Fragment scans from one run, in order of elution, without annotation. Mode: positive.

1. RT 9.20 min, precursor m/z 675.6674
675.6648 89
658.6390 74
642.8827 28
642.6677 78
642.4802 68
642.2895 107
642.0898 80
641.9225 13
641.6877 62
640.6270 999
638.5875 39
360.3512 352
359.3464 12
300.3008 10
281.2838 28

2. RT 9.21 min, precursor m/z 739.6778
739.6709 999
737.3403 10
722.7077 14
722.5934 10
721.6671 16
721.5875 10
704.7203 12
704.6674 16
704.5818 40
704.5457 10
688.6422 10
686.6843 11
681.6235 316
680.6251 399
624.5141 11
599.4918 24
556.5246 15
544.5071 15
433.2987 10
413.2619 10
80.9505 29
59.0625 48

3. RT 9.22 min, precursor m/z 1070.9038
1070.8994 957
1034.9404 29
681.6262 23
680.6227 999
679.6185 12
663.4573 26
414.2706 23
413.2671 931

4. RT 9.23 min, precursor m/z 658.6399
658.6479 132
640.6297 999
360.3530 175

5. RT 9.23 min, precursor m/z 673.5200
656.6385 17
656.6147 13
655.6720 13
640.6456 15
640.6270 12
639.6273 36
638.6158 999
575.4910 14
358.3393 116

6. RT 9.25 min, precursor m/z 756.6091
756.6076 999
697.5958 6
697.4778 6
696.5860 320
636.5364 10
416.3069 10
397.2920 16
337.2412 190

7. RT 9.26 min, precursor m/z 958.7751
958.7764 531
680.6226 999
663.4559 24
301.1414 247

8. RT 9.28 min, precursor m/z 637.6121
635.6327 22
620.6415 24
619.6585 999
619.5988 27
369.3926 173
368.3883 129
339.2889 28
287.3142 57
286.3105 73
269.3031 327
268.3000 427

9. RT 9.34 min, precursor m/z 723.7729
723.7684 999
706.6989 35
706.4991 94
705.6982 223
688.7059 39
688.6301 181
687.6945 34
687.6729 50
664.4582 30
663.4543 259
636.6652 82
625.5140 131
608.5675 110
607.3947 60
603.5481 51
551.3290 74
426.4017 40
424.3901 24
423.3907 25
361.2762 29
88.1124 238
59.0619 27

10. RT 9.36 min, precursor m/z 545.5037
545.5031 999
543.7863 7
528.5278 7
527.5395 6
510.3281 7
509.4629 22
508.9598 58
472.4309 7
472.4035 6
406.3767 9
227.0736 6
123.1155 39

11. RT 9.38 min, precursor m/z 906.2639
906.2599 999
889.7604 10
889.2272 13
871.7414 9
853.7737 6
651.1390 9
633.4964 5
607.4954 8
604.5445 6
577.5164 10
503.1187 9
429.0868 175
415.0338 10
369.1194 7
355.0680 115
341.0175 48
295.1063 9
281.0495 41
221.0843 25
207.0337 8
147.0650 6
59.0624 12

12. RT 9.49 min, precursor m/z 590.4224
590.4272 999
573.4041 241
573.3736 50
447.2632 99
441.3078 15
335.2486 19
291.2318 42
247.2009 19
177.1095 14
133.0870 24
97.1021 7
88.1123 26
59.0652 25

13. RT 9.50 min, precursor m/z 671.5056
654.6541 34
653.4855 34
653.4556 34
636.6153 33
573.5270 61
573.4836 999
551.5021 819
532.9945 205
532.5221 65
532.4934 525
532.0012 41
531.9814 41
531.4766 81
415.2346 27
393.3055 92
393.2844 68
237.1193 54
197.0805 148
123.1172 44
109.0950 41

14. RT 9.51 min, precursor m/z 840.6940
823.7739 35
823.7388 137
805.7493 12
805.7189 39
793.5464 21
775.5788 11
775.5289 35
763.5099 65
656.5966 18
655.5668 283
579.5518 15
567.4901 75
566.4893 57
553.5197 36
552.5102 38
551.5020 999
549.4915 165
525.4875 18
313.2737 79
255.2301 20
237.2235 17

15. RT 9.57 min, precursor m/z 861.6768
861.6716 999
843.8127 13
843.7665 12
829.6190 16
825.7693 18
815.6733 35
811.6260 17
801.4833 14
785.7563 31
760.5810 53
701.6135 12
689.5309 36
579.5267 16
552.5142 16
535.5159 13
531.4885 23
355.1895 29
309.1934 12
235.0986 12
197.0813 20
189.1690 14
59.0626 15

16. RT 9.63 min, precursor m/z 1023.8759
1023.8867 999
769.6689 12
767.6523 8
739.6165 11
184.0729 108
59.0624 27

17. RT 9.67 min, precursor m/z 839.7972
822.7673 84
822.7341 192
822.6228 72
804.5927 81
792.5563 622
774.5459 812
766.7178 110
762.5065 981
761.5015 82
655.5656 530
654.5584 772
578.5227 60
566.4893 595
565.4843 223
552.5094 999
551.5056 605
548.5105 65
548.4793 74
522.2700 65
449.3658 81
254.2177 59
253.2163 70

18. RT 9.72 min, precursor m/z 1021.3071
1021.3077 999
1003.9603 12
1003.8553 7
991.8907 8
985.4756 7
961.7351 12
961.5498 9
961.4475 6
917.4332 6
838.7997 9
546.5350 6
413.2674 5
59.0629 28

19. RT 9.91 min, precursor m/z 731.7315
714.7100 28
713.7161 217
699.7317 32
699.6804 107
696.6921 999
671.7158 29
671.6587 42
647.5444 34
643.6010 24
639.6790 24
629.5209 24
615.6212 23
577.5224 88
452.4803 30
450.4656 84
416.4198 73
410.3950 34
360.3538 63
340.2856 40
184.0756 97

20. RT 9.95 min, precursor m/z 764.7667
764.7604 999
747.7765 21
747.7530 23
747.7070 13
747.4639 11
729.7312 21
706.6926 18
697.6827 10
623.5251 19
623.5040 21
605.5548 15
580.5315 40
579.5341 931
578.5123 49
577.5458 12
577.5036 21
450.4781 10
340.2777 16
102.1275 64
101.1093 11
88.1105 13
59.0614 45

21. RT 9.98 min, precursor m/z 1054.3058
1054.2980 999
1037.2800 15
994.7010 10
776.6916 6
775.6825 11
577.1291 19
503.1058 47
429.0896 56
369.1266 5
369.1090 5
355.0712 102
341.0173 18
295.1056 11
281.0498 50
266.9962 9
221.0825 29
207.0343 7
184.0743 16

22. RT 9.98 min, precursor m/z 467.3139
467.3174 999
435.2813 24
425.2556 48
406.9329 23
391.2774 46
355.0768 109
301.1465 60
249.1193 55
221.1187 34
197.0794 371
133.1056 27
103.1264 12
89.0574 54

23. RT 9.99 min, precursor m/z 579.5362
579.5312 152
302.1463 15
301.1411 999

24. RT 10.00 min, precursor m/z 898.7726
898.7755 999
740.6484 11
722.6348 19
721.5865 9
711.6449 32
627.5339 15
601.5080 7
599.5118 6
579.5187 7
552.5005 14
551.5039 193
550.4963 16
549.4844 7
483.3687 42
467.3730 120
465.3584 20
439.3754 17
438.3690 17
437.3597 17
423.3481 8
355.2856 9
313.2766 6

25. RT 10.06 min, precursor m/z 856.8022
839.7672 318
821.7611 820
799.6860 359
799.6577 70
791.5489 161
774.6697 701
774.6316 152
773.5447 109
769.4697 73
761.5015 213
625.5729 93
625.5403 306
611.5607 471
597.5115 311
597.4844 94
583.5287 999
551.5049 450
537.5062 373
535.4647 111
523.4740 365
509.4902 411
313.2682 146

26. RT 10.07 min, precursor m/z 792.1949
775.7994 312
775.7633 393
775.5503 343
774.8106 212
774.7724 199
757.6284 117
743.7591 162
739.8112 185
734.5671 407
725.7274 160
651.5516 374
607.5629 999
607.5311 184
606.5447 157
605.5404 157
554.4890 120
551.5059 505
549.4942 119
493.5353 182
492.5037 222
339.2877 252
184.0732 136

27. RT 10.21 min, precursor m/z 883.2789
883.2789 999
866.8037 12
848.7956 10
825.6805 25
801.7456 12
801.6981 152
625.5303 19
613.8968 19
612.8872 73
611.9108 12
611.8771 100
610.8716 102
610.5506 20
581.8665 12
581.8372 22
580.8306 146
579.8234 199
578.8202 166
577.7971 28
577.5083 17
551.4948 17
537.4957 13

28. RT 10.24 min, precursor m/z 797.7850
795.2008 34
724.6980 51
658.6497 12
552.5064 845
551.5031 596
525.4711 13
524.4753 999
523.4714 789
522.8057 15
313.2734 11
240.2403 24
239.2370 46
212.2089 12
211.2052 28
123.1168 14

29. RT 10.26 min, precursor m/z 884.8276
884.8254 979
867.8040 244
850.8020 14
849.7941 692
802.7000 91
625.5419 527
612.5696 14
611.5624 999
563.5015 58
551.5049 626
537.5258 381
387.3114 95
369.3026 24
313.2746 127
299.2954 10
239.2368 38

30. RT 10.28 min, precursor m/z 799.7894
797.1923 12
726.7068 42
660.6644 11
554.5147 521
553.5116 557
552.5080 293
551.5046 60
526.4828 783
525.4801 999
524.4766 577
523.4714 147
240.2411 13
239.2354 12

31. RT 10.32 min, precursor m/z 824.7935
822.1275 31
807.7362 65
579.5254 551
578.5229 454
577.5200 133
553.5093 694
552.5053 650
551.4937 999
550.4905 891
549.4877 429
525.4784 490
524.4756 500
523.4725 190
315.2798 12
314.2781 33
313.2734 30
240.2404 23
239.2367 30
238.2238 12
237.2210 17

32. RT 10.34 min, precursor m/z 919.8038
916.9092 27
902.7874 20
853.7305 22
615.8992 208
614.8959 299
613.8903 114
549.4854 19
89.1154 111
89.0710 19
88.1125 999

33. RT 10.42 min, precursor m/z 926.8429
909.7833 729
891.7793 68
653.5407 417
652.5381 270
651.5366 67
627.5303 999
626.5219 453
625.5153 150
605.5401 455
604.5383 433
603.5345 405
579.5262 360
578.5224 395
577.5187 167
553.5094 74
552.5030 93
340.2899 84
339.2892 102
314.2651 66
313.2581 66
288.2394 47
287.2361 45

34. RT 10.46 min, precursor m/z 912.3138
912.3163 999
895.7762 361
877.8178 360
830.7307 421
639.5906 492
639.5336 106
625.5261 489
613.5175 179
612.8880 60
611.8839 119
610.8742 157
609.8645 234
608.8536 266
607.8516 153
591.5333 616
565.5344 295
551.5013 286
387.3066 45
327.2887 40
313.2716 78
287.2362 72
269.2280 39

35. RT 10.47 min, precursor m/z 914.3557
897.8019 90
879.8164 95
856.7407 33
829.7302 197
641.5953 94
640.5905 107
627.5258 89
626.5340 98
615.5345 130
614.5178 39
613.8942 165
612.8842 433
611.8775 828
610.8705 999
609.8656 842
608.8572 90
603.5271 44
593.5406 96
592.5389 90
567.5623 30
566.5480 50
552.5067 58

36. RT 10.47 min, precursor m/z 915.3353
915.3341 999
855.7473 5
830.7196 24
641.5851 7
640.5882 5
616.5354 12
615.5269 11
614.8936 10
613.8915 81
612.8840 229
611.8790 368
610.8718 338
609.8655 31

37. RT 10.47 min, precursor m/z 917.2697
614.8995 53
613.8929 606
612.8859 999
611.8775 95

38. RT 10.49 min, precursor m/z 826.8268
824.1343 25
553.5089 980
552.5067 999
551.5032 535
550.7470 12
314.2777 10
240.2407 32
239.2368 39

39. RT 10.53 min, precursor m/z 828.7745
826.1559 12
755.7479 14
573.4918 16
555.5159 649
554.5139 999
553.5109 703
552.5082 289
551.5007 65
240.2363 15

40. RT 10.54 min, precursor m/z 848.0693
603.5355 225
591.5076 99
579.5338 49
577.5565 49
577.5253 590
577.4978 241
575.5060 999
551.5095 437
551.4890 96
549.4908 658
184.0736 41

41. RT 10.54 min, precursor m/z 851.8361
849.0703 56
834.7638 96
580.4619 26
580.1006 58
579.9073 14
579.5231 61
578.5204 999
577.5168 807
576.6795 26
553.5084 20
552.5046 826
551.5009 606
550.7457 12
314.2780 19
313.2732 31
266.2559 22
265.2520 38
240.2400 29
239.2360 51

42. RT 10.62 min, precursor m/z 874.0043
857.7365 157
856.7899 164
856.7424 96
813.7627 207
813.7264 173
603.5491 238
603.5237 134
602.5247 174
601.5151 401
600.5186 479
600.4731 76
599.5046 165
578.5267 75
577.5225 617
575.5038 999
574.5234 91
573.5176 103
552.5149 457
552.4907 102
551.5265 177
551.5009 485
313.2774 243

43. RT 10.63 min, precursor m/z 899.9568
897.9375 22
883.7844 188
882.7748 69
881.7632 32
627.5359 423
626.5225 130
625.5211 47
603.5289 20
601.5182 22
600.5153 21
599.5051 274
579.5352 999
578.5225 77
577.5200 49
552.5061 52
551.5037 97
341.3098 52
313.2719 86
287.2389 119
269.2267 80
203.1786 64
189.1664 16

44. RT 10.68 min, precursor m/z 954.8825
951.8056 31
938.8317 35
937.8262 844
919.8090 69
682.5891 33
681.5839 897
657.5804 17
656.5701 35
655.5676 999
653.5469 68
607.5527 23
605.5512 48
603.5374 82
581.5342 16
578.5261 21
577.5211 776
399.3280 64
343.3008 200
339.2892 35
325.2901 23
313.2743 30
265.2529 23

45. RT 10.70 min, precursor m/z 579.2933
579.2939 172
301.1413 999

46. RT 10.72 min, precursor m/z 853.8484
851.0799 31
780.7628 23
581.5414 29
580.5370 999
579.5333 737
578.6935 14
578.5220 21
554.5150 12
553.5101 33
552.5057 823
551.5023 616
313.2750 11
267.2666 16
240.2401 18
239.2364 37

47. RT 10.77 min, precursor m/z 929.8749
912.8098 901
894.7961 57
656.5702 872
655.5634 363
631.5665 318
630.5580 89
628.5378 999
627.5361 446
608.5696 435
607.5652 251
606.5491 208
605.5509 122
603.5323 164
580.5392 677
579.5329 397
342.3072 49
341.3042 74
316.2734 94
315.2669 162
297.2601 59
287.2365 60
203.1777 53

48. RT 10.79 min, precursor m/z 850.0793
833.7695 25
832.7767 33
604.5372 14
590.5583 13
578.5243 30
577.5195 999
576.5443 92
575.5394 42
551.5042 684
550.5288 153
549.5245 80
265.2504 10
239.2382 14

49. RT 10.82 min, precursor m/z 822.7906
822.7817 738
805.7678 142
577.5186 216
563.5407 139
551.5057 205
549.5222 999
537.5252 51
523.5078 556

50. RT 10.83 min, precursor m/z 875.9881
859.7837 33
858.7974 24
604.5412 27
603.5363 504
602.5480 21
578.5233 13
577.5206 999
576.5422 131
575.5383 63
265.2543 15
59.0629 20

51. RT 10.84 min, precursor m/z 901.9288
885.8047 18
885.3524 18
884.9011 20
884.7845 86
883.7692 46
816.7558 22
628.5338 125
627.5323 40
604.5406 21
603.5364 999
602.5694 19
602.5208 31
601.5551 19
600.5162 36
580.5380 80
579.5320 46
577.5221 18
552.5220 24
552.5010 26
551.4930 30
265.2527 25
59.0625 38

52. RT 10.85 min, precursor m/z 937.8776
937.8901 999
921.8314 9
920.8177 28
871.7776 22
855.7439 10
680.5684 51
679.5654 18
654.5588 45
653.5503 25
652.5400 126
651.5326 63
639.5798 9
638.5573 15
637.5561 8
626.5206 8
592.5729 62
591.5698 33
589.5605 8
579.5354 37
89.1159 20
89.0719 10
88.1129 178

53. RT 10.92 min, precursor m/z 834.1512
577.5192 999
561.5263 17
551.5002 109
549.4869 33
535.5209 10
240.2684 35

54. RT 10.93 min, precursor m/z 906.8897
903.9938 14
903.9308 13
889.8168 21
634.5809 26
633.5830 999
607.5666 178
606.5543 52
605.5494 243
604.5419 20
579.5318 105
577.5176 100
551.5044 393
88.1132 418

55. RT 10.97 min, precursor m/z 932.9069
929.8796 16
915.8362 92
661.6130 16
660.6002 30
659.5974 979
634.5866 28
633.5816 999
631.5667 183
605.5494 184
603.5349 97
578.5249 19
577.5190 731
551.5035 169
549.4913 22
321.3159 13
265.2526 13
88.1125 29

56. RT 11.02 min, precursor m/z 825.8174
825.8135 999
823.1738 10
808.7891 5
752.7295 69
552.5104 194
551.5065 104

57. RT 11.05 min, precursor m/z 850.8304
833.7858 49
578.5243 29
577.5195 999
563.5352 21
552.5112 13
551.5049 710
265.2532 11
239.2363 16

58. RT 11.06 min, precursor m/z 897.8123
829.7252 40
815.7421 57
657.5938 50
655.5699 66
641.5867 198
624.5977 41
610.5748 851
609.5714 999
608.5718 459
607.5682 76
582.5425 327
581.5408 449
580.5358 259
579.5358 58
565.5535 179
552.5021 83
551.5045 67
537.5235 252
343.2998 52

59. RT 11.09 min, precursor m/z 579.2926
579.2960 156
301.1414 999

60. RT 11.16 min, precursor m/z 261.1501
261.1528 285
242.9762 343
201.0639 187
201.0529 62
200.9328 125
160.0347 335
159.0297 56
139.9984 156
99.9789 220
98.9743 999
91.0531 84
88.1132 124
54.9858 65

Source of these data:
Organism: Mus musculus
Genotype: RAGE knockout
Method: QTOF positive mode
Treatment: palmitate + oleate
Material: macrophages
Project: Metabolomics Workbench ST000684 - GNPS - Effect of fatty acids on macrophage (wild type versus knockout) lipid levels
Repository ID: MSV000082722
